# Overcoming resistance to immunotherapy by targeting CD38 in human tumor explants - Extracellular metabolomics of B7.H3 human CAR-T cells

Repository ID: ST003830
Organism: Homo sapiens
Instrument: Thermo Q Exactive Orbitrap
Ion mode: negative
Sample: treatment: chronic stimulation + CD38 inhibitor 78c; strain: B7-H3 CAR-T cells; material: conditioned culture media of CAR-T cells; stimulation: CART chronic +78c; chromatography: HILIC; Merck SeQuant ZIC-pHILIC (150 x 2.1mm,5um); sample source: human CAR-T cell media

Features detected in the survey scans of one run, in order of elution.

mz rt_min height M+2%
244.948 8.41 3.4e5 -
135.071 8.41 3.4e5 -
247.026 8.41 3.3e5 -
357.030 8.41 3.2e5 -
222.980 8.41 2.3e5 -
246.964 8.41 2.0e5 -
129.092 8.41 1.6e5 -
199.804 8.43 1.0e6 -
341.018 8.43 8.3e5 -
334.991 8.43 6.1e5 -
161.026 8.43 4.2e5 -
266.930 8.43 2.9e5 -
233.047 8.43 2.8e5 -
194.996 8.43 2.6e5 -
201.801 8.43 2.4e5 -
194.985 8.43 2.4e5 -
350.041 8.43 2.1e5 -
239.030 8.43 2.1e5 -
306.677 8.43 2.0e5 -
365.002 8.43 1.7e5 -
331.077 8.43 1.6e5 -
214.955 8.45 1.3e6 -
216.953 8.45 1.3e6 -
136.891 8.45 1.2e6 -
132.867 8.45 9.5e5 -
192.988 8.45 9.0e5 -
271.066 8.45 8.8e5 -
220.983 8.45 7.1e5 -
242.950 8.45 5.3e5 -
226.938 8.45 4.5e5 -
345.103 8.45 4.4e5 -
176.817 8.45 4.0e5 -
268.017 8.45 3.9e5 -
135.894 8.45 3.5e5 -
116.983 8.45 3.4e5 -
322.046 8.45 2.7e5 -
449.075 8.45 2.7e5 -
152.035 8.45 2.0e5 -
267.034 8.45 1.7e5 -
241.000 8.45 1.7e5 -
